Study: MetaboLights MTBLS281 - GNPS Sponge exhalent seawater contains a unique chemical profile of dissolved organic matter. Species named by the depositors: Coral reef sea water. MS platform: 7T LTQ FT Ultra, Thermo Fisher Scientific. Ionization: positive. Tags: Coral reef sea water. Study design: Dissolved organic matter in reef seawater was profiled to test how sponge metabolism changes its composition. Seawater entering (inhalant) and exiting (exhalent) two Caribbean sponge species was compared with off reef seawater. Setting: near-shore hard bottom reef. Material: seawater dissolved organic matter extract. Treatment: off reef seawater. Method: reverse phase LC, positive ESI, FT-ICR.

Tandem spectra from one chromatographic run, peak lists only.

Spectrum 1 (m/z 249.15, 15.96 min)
FAINT (0-8%): m/z 161.032, 207.034, 184.988, 187.111, 213.064, 175.020, 221.187, 193.113, 149.019, 205.108, 171.136
MODERATE (8-33%): m/z 203.115, 189.137
INTENSE (33-100%): m/z 231.028

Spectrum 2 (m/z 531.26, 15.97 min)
FAINT (0-8%): m/z 486.244, 477.094, 514.244, 404.222, 471.196, 502.879, 457.171
MODERATE (8-33%): m/z 495.208, 485.292, 512.390, 403.190, 487.371, 469.280
INTENSE (33-100%): m/z 513.162

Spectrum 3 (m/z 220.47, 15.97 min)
MODERATE (8-33%): m/z 179.047, 174.993, 192.023, 193.080, 204.039, 174.142, 178.059, 177.089, 161.045, 164.032, 176.057, 205.024
INTENSE (33-100%): m/z 202.059, 203.078

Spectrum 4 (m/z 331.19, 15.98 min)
FAINT (0-8%): m/z 287.249, 267.226, 247.179, 303.078, 275.157, 253.069, 289.223, 229.054, 271.218, 243.206, 251.126
MODERATE (8-33%): m/z 285.158, 295.152
INTENSE (33-100%): m/z 313.140

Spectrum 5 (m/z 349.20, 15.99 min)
FAINT (0-8%): m/z 332.190, 285.189, 289.004, 321.145, 295.062, 221.096, 330.224, 305.124, 317.161, 287.137, 291.117
MODERATE (8-33%): m/z 313.217, 303.132
INTENSE (33-100%): m/z 331.123

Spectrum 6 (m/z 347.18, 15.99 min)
FAINT (0-8%): m/z 269.108, 328.318, 287.285, 330.164, 303.229, 302.099, 285.222, 241.156, 237.143, 273.192
MODERATE (8-33%): m/z 301.213, 311.134, 283.173
INTENSE (33-100%): m/z 329.156

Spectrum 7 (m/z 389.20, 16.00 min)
FAINT (0-8%): m/z 357.186, 335.137, 329.159, 331.081, 309.165, 345.335, 344.276, 333.209, 327.107
MODERATE (8-33%): m/z 343.094, 353.164, 325.094, 371.943
INTENSE (33-100%): m/z 371.145

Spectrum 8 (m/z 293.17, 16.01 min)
FAINT (0-8%): m/z 220.031, 250.920, 274.229, 248.024, 249.095, 275.939, 228.983, 237.013
MODERATE (8-33%): m/z 247.021, 257.098, 219.096, 233.137, 265.041
INTENSE (33-100%): m/z 275.066

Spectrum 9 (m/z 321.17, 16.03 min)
FAINT (0-8%): m/z 257.112, 261.031, 277.208, 229.197, 279.048, 204.978, 304.155, 293.245, 233.233, 289.113
MODERATE (8-33%): m/z 285.225, 275.137, 243.079
INTENSE (33-100%): m/z 303.082

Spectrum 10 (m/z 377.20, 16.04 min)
FAINT (0-8%): m/z 360.152, 332.105, 333.224, 317.347, 323.291, 330.225, 349.219, 299.167, 213.177
MODERATE (8-33%): m/z 331.207, 341.131, 358.133, 313.146
INTENSE (33-100%): m/z 359.138

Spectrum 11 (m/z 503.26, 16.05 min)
FAINT (0-8%): m/z 356.972, 439.156, 375.135, 486.259, 440.101, 458.223, 421.137, 449.180, 471.043, 445.234
MODERATE (8-33%): m/z 467.188, 457.253, 459.188
INTENSE (33-100%): m/z 485.101

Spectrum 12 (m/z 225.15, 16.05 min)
FAINT (0-8%): m/z 207.999, 183.008, 181.057, 169.088, 161.106, 147.088, 194.974, 165.151, 167.125, 210.116
MODERATE (8-33%): m/z 196.989, 189.104, 179.115
INTENSE (33-100%): m/z 207.036
